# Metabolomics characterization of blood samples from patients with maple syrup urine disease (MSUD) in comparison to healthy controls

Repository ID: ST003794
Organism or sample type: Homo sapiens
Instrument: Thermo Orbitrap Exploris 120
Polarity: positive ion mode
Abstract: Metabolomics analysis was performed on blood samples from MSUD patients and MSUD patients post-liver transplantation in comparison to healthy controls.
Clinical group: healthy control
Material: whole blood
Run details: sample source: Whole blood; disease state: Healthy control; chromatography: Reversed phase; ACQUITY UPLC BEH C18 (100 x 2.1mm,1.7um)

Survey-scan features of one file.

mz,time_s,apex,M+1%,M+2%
813.6854,217,7.0e5,48,-
798.5643,217,6.6e5,47,-
827.6646,217,6.6e5,35,-
785.6535,217,6.6e5,-,-
874.5800,217,6.5e5,46,-
770.4964,217,6.4e5,39,-
768.5542,217,6.4e5,59,-
87.8405,217,5.8e5,-,-
776.5431,217,5.8e5,-,-
756.5536,217,5.7e5,54,-
804.5025,217,5.7e5,-,-
838.5217,217,5.4e5,-,-
734.5705,217,5.2e5,50,-
78.1755,217,5.2e5,-,-
731.6079,217,5.1e5,-,-
622.4445,217,5.1e5,-,-
84.5100,217,4.9e5,-,-
694.4662,217,4.8e5,-,-
462.2960,217,4.7e5,-,-
844.5693,217,4.7e5,-,-
764.5244,217,4.6e5,-,-
664.4557,217,4.6e5,-,-
802.5606,217,4.6e5,-,-
842.5554,217,4.3e5,-,-
89.9532,217,4.3e5,-,-
478.3108,217,4.3e5,-,-
856.5323,217,4.2e5,-,-
800.5806,217,4.2e5,45,-
508.3399,217,4.2e5,-,-
746.4957,217,4.1e5,-,-
840.5379,217,4.0e5,-,-
608.4285,217,4.0e5,-,-
890.5759,217,4.0e5,58,-
804.5749,217,4.0e5,-,-
697.5263,217,3.7e5,-,-
768.5901,217,3.7e5,58,-
810.4915,217,3.7e5,-,-
746.5715,217,3.6e5,-,-
826.5580,217,3.6e5,-,-
730.5028,217,3.5e5,-,-
794.4970,217,3.5e5,-,-
750.5460,217,3.4e5,-,-
826.5218,217,3.4e5,-,-
436.2821,217,3.4e5,-,-
762.5280,217,3.1e5,-,-
536.3714,217,3.1e5,-,-
696.4451,217,3.0e5,-,-
876.5965,217,3.0e5,-,-
620.4290,217,3.0e5,-,-
860.6029,217,2.8e5,-,-
780.5189,217,2.8e5,-,-
825.6488,217,2.8e5,-,-
87.6166,217,2.6e5,-,-
770.5328,217,2.6e5,-,-
738.5066,217,2.6e5,-,-
842.5907,217,2.4e5,-,-
744.5898,217,2.4e5,-,-
710.4609,217,2.4e5,-,-
746.6068,217,2.4e5,-,-
772.5837,217,2.3e5,-,-
754.5019,217,2.3e5,-,-
784.5475,217,2.2e5,-,-
742.5748,217,2.1e5,-,-
716.4487,217,2.0e5,-,-
87.9520,217,1.9e5,-,-
84.6215,217,1.9e5,-,-
784.5865,218,1.7e6,54,-
780.5524,218,1.7e6,48,-
810.5266,218,1.5e6,47,-
530.3243,218,1.5e6,38,-
828.5376,218,1.5e6,46,-
464.3136,218,1.4e6,32,-
650.4397,218,1.4e6,28,-
846.5489,218,1.2e6,52,-
832.5337,218,1.2e6,40,-
854.5529,218,1.2e6,48,-
725.5576,218,1.0e6,44,-
622.4084,218,1.0e6,31,-
478.2929,218,9.5e5,21,-
806.5185,218,9.3e5,57,-
678.4708,218,9.3e5,38,-
594.3771,218,8.7e5,31,-
872.5642,218,8.4e5,54,-
870.5481,218,8.1e5,65,-
608.3927,218,7.7e5,38,-
838.5579,218,7.3e5,62,-
580.3613,218,6.9e5,31,-
848.5294,218,6.6e5,-,-
824.5639,218,6.5e5,-,-
796.5477,218,6.5e5,52,-
886.5436,218,6.5e5,61,-
636.4241,218,6.1e5,-,-
460.2800,218,5.9e5,-,-
822.5121,218,5.9e5,-,-
468.3087,218,5.7e5,-,-
84.2861,218,5.6e5,-,-
343.2858,218,5.2e5,47,-
862.5443,218,5.0e5,-,-
614.3409,218,4.9e5,-,-
860.5283,218,4.6e5,-,-
452.2774,218,4.6e5,-,-
530.3582,218,4.4e5,-,-
844.5328,218,4.4e5,-,-
840.5746,218,4.3e5,41,-
666.4351,218,4.3e5,-,-
876.5232,218,4.2e5,-,-
498.2567,218,4.2e5,-,-
596.3565,218,4.0e5,-,-
624.3879,218,4.0e5,-,-
586.3092,218,3.8e5,-,-
732.5545,218,3.8e5,-,-
868.5322,218,3.7e5,-,-
723.5421,218,3.6e5,-,-
92.2842,218,3.6e5,-,-
700.4545,218,3.6e5,-,-
888.5601,218,3.6e5,-,-
638.4043,218,3.5e5,-,-
858.5487,218,3.0e5,-,-
802.5966,218,2.7e5,-,-
718.4284,218,2.6e5,-,-
664.4193,218,2.6e5,-,-
688.4551,218,2.6e5,-,-
644.3908,218,2.6e5,-,-
84.3975,218,2.3e5,-,-
620.3929,218,2.3e5,-,-
896.5645,218,2.1e5,-,-
622.3723,218,2.1e5,-,-
688.4174,218,2.1e5,-,-
594.4139,218,1.9e5,-,-
87.4007,218,1.7e5,-,-
898.5794,218,1.6e5,-,-
544.3380,218,1.5e6,30,-
382.2717,218,9.8e5,17,-
548.2966,218,8.9e5,-,-
624.3513,218,7.3e5,40,-
652.3827,218,6.9e5,-,-
548.3175,218,4.9e5,-,-
636.3876,218,4.8e5,-,-
672.4227,218,4.7e5,-,-
367.9914,218,3.8e5,-,-
532.3387,218,3.3e5,-,-
690.3974,218,2.6e5,-,-
580.3976,218,2.4e5,-,-
214.2278,218,1.7e5,-,-
329.2700,218,1.6e5,-,-
117.1388,218,1.4e6,-,-
380.2561,218,1.1e6,21,-
100.1123,218,1.1e6,-,-
534.2959,218,6.9e5,-,-
200.9723,218,3.6e5,-,-
541.3280,218,2.7e5,-,-
224.9885,218,2.3e5,-,-
905.0064,218,2.1e5,-,-
562.3313,218,4.8e5,81,-
146.9804,218,1.7e5,-,-
83.5359,219,7.2e5,-,-
296.1463,219,6.6e5,-,-
308.0911,219,6.3e5,-,-
83.0376,219,5.4e5,-,-
659.8252,219,4.5e5,-,-
276.1231,219,3.9e5,-,-
78.9990,219,3.8e5,-,-
311.1334,219,3.7e5,-,-
317.6598,219,3.5e5,-,-
310.1621,219,3.3e5,-,-
275.1228,219,3.3e5,-,-
91.0071,219,3.0e5,-,-
298.1443,219,2.9e5,-,-
296.6364,219,2.8e5,-,-
331.6756,219,2.7e5,-,-
553.3098,219,1.8e5,-,-
320.1675,219,1.6e5,-,-
73.5318,219,1.7e6,-,-
94.5457,219,1.7e6,-,-
151.0353,219,1.7e6,10,14
779.6106,219,1.5e6,-,-
779.7015,219,1.2e6,-,-
114.0167,219,1.2e6,-,-
132.0353,219,1.2e6,-,-
143.9590,219,9.6e5,-,-
226.0121,219,7.6e5,-,-
123.0405,219,7.6e5,-,-
94.5467,219,7.3e5,-,-
159.9692,219,7.0e5,-,-
114.5585,219,6.7e5,-,-
167.9864,219,6.3e5,-,-
110.5207,219,6.0e5,-,-
267.6469,219,5.9e5,34,-
952.4101,219,5.8e5,-,-
659.7487,219,5.5e5,-,-
432.7482,219,5.2e5,-,-
112.5167,219,5.2e5,-,-
312.1335,219,5.0e5,-,-
90.0082,219,4.8e5,-,-
659.9021,219,4.4e5,-,-
659.9799,219,4.3e5,-,-
281.6626,219,4.1e5,-,-
88.5092,219,3.8e5,-,-
267.6174,219,3.5e5,-,-
311.1619,219,3.3e5,-,-
228.0075,219,3.1e5,-,-
152.9949,219,2.7e5,-,-
83.0388,219,2.6e5,-,-
211.0106,219,2.4e5,-,-
273.9169,219,2.4e5,-,-
184.4854,219,2.4e5,-,-
128.0193,219,2.4e5,-,-
187.9812,219,2.2e5,-,-
74.5306,219,2.1e5,-,-
120.5258,219,1.9e5,-,-
330.9159,219,1.9e5,-,-
169.0458,219,1.9e5,-,-
478.3293,219,1.9e5,-,-
138.9954,219,1.8e5,-,-
109.0226,219,1.8e6,-,-
143.9969,219,1.7e6,-,-
779.5192,219,1.3e6,-,-
112.5184,219,1.3e6,-,-
140.9958,219,1.3e6,-,-
184.0015,219,1.2e6,-,-
195.9935,219,1.2e6,-,-
130.5334,219,8.9e5,-,-
158.9861,219,8.9e5,-,-
99.0139,219,8.1e5,-,-
205.0171,219,7.6e5,-,-
133.5301,219,7.4e5,-,-
101.5090,219,7.3e5,-,-
100.0142,219,7.0e5,-,-
188.9785,219,6.1e5,-,-
423.7619,219,5.9e5,47,-
142.9912,219,5.7e5,-,-
108.5178,219,5.6e5,-,-
303.1473,219,5.4e5,-,-
161.9696,219,5.3e5,-,-
102.5327,219,5.3e5,-,-
91.0086,219,5.1e5,-,-
288.1601,219,5.1e5,-,-
185.9969,219,5.0e5,-,-
120.0257,219,5.0e5,-,-
282.6341,219,4.8e5,-,-
297.1463,219,4.8e5,-,-
119.5280,219,4.5e5,-,-
133.0330,219,4.5e5,-,-
271.9165,219,4.5e5,-,-
267.1368,219,4.4e5,-,-
181.0144,219,4.3e5,-,-
180.9898,219,4.3e5,-,-
82.0223,219,4.2e5,-,-
92.5035,219,4.1e5,-,-
163.9906,219,3.6e5,-,-
259.6313,219,3.6e5,-,-
178.9907,219,3.6e5,-,-
398.7616,219,3.5e5,-,-
145.9544,219,3.4e5,-,-
143.9810,219,3.3e5,-,-
113.5185,219,3.2e5,-,-
400.7639,219,3.0e5,-,-
659.5936,219,2.9e5,-,-
268.6177,219,2.8e5,-,-
857.9733,219,2.8e5,-,-
284.9108,219,2.7e5,-,-
103.0321,219,2.7e5,-,-
69.9938,219,2.6e5,-,-
68.9935,219,2.6e5,-,-
77.9988,219,2.5e5,-,-
561.3071,219,2.5e5,-,-
431.7484,219,2.5e5,-,-
99.0124,219,2.3e5,-,-
314.9434,219,2.2e5,-,-
433.7457,219,2.1e5,-,-
280.1446,219,2.1e5,-,-
84.9598,219,2.1e5,-,-
289.8892,219,2.0e5,-,-
163.9650,219,1.9e5,-,-
371.2644,219,1.8e5,-,-
131.0549,219,1.8e5,-,-
208.0393,219,1.8e5,-,-
101.0105,219,1.7e5,-,-
904.7743,219,1.7e5,-,-
171.0056,219,1.6e5,-,-
115.9643,220,1.7e6,-,-
130.5218,220,1.3e6,-,-
70.0126,220,1.2e6,-,-
91.0276,220,1.1e6,-,-
89.0084,220,9.7e5,-,-
181.9882,220,8.1e5,-,-
104.0305,220,8.0e5,-,-
123.0490,220,7.0e5,-,-
857.1698,220,6.8e5,-,-
97.5146,220,6.4e5,-,-
117.9597,220,6.4e5,-,-
118.5278,220,5.6e5,-,-
840.4346,220,4.3e5,-,-
131.9744,220,4.2e5,-,-
302.1758,220,4.1e5,-,-
92.5225,220,4.0e5,-,-
108.0231,220,3.4e5,-,-
110.5189,220,3.3e5,-,-
857.0696,220,2.6e5,-,-
276.6522,220,2.2e5,-,-
121.0234,220,2.2e5,-,-
255.9442,220,2.1e5,-,-
103.0505,220,2.0e5,-,-
134.5299,220,2.0e5,-,-
132.0321,220,2.0e5,-,-
190.9790,220,1.8e5,-,-
91.0246,220,1.7e5,-,-
174.9567,220,1.6e5,-,-
119.0138,220,1.6e6,-,-
110.5418,220,1.3e6,-,-
79.0179,220,5.9e5,-,-
139.0180,220,5.7e5,-,-
140.9618,220,4.1e5,-,-
282.9103,220,2.8e5,-,-
172.9774,220,2.4e5,-,-
115.0157,220,2.1e5,-,-
414.7565,220,2.0e5,-,-
485.2286,220,1.8e5,-,-
153.9934,220,4.4e5,-,-
780.0665,220,3.6e5,-,-
112.9670,220,4.7e5,-,-
904.9285,220,2.9e5,-,-
177.0870,220,2.7e5,-,-
93.5040,220,1.8e5,-,-
288.0040,220,1.7e5,-,-
124.0871,221,4.4e5,-,-
266.9380,221,2.0e5,-,-
905.1604,221,1.8e5,-,-
116.5244,221,8.6e5,-,-
126.9721,221,6.8e5,-,-
165.9829,221,1.9e5,-,-
167.9985,222,1.1e6,-,-
149.9880,222,3.1e5,-,-
307.0832,222,2.8e5,-,-
105.0164,222,2.2e5,-,-
173.0301,222,2.5e5,-,-
349.0543,222,1.6e5,-,-
99.0139,223,3.2e5,-,-
125.5296,223,3.0e5,-,-
904.8524,224,2.8e5,-,-
138.4800,224,1.8e5,-,-
715.1445,224,2.1e5,-,-
905.0054,224,1.9e5,-,-
349.0176,225,2.8e5,-,-
158.0029,225,6.2e5,-,-
175.0124,225,5.5e5,-,-
83.0605,226,2.0e5,-,-
172.9563,226,1.9e5,-,-
342.0150,226,2.9e5,-,-
99.0139,226,2.3e5,-,-
381.9861,226,1.8e5,-,-
347.0127,227,7.1e5,-,-
176.0101,227,2.0e5,-,-
302.0195,227,2.6e5,-,-
715.0607,227,3.1e5,-,-
953.0788,227,2.6e5,-,-
714.8938,228,8.4e5,-,-
91.0060,228,2.6e5,-,-
99.0137,228,1.7e5,-,-
367.9913,228,5.1e5,-,-
344.0140,228,4.5e5,-,-
714.8102,228,9.0e5,-,-
779.2460,228,3.5e5,-,-
185.9834,228,2.5e5,-,-
779.3370,229,5.7e5,-,-
779.9747,229,4.1e5,-,-
857.0698,229,2.9e5,-,-
612.7667,229,1.7e5,-,-
100.0114,229,1.4e6,4,-
952.6335,229,7.0e5,-,-
157.9885,229,3.9e5,-,-
714.6432,230,1.1e6,-,-
857.6712,230,6.0e5,-,-
714.3927,230,3.8e5,-,-
952.9677,230,3.4e5,-,-
952.1877,230,2.1e5,70,-
116.9621,230,1.6e5,-,-
779.4281,230,1.0e6,-,-
952.5222,230,6.8e5,-,-
952.2992,230,4.0e5,14,-
322.4892,230,2.4e5,-,-
857.4707,231,9.7e5,-,-
857.3704,231,9.1e5,-,-
857.2701,231,7.4e5,56,-
659.8252,231,6.8e5,-,-
659.6712,231,5.1e5,-,-
659.9023,231,4.5e5,-,-
857.8717,231,3.7e5,-,-
99.0139,231,1.8e5,-,-
714.5597,231,1.0e6,-,-
714.4761,231,5.9e5,99,-
857.1701,231,4.8e5,-,-
659.5939,231,3.5e5,-,-
660.1338,231,1.9e5,-,-
321.9874,231,1.2e6,-,-
659.7481,231,6.0e5,-,-
952.4106,231,5.7e5,108,-
301.4741,232,1.5e6,5,-
779.7925,232,7.6e5,-,-
660.0564,232,2.7e5,-,-
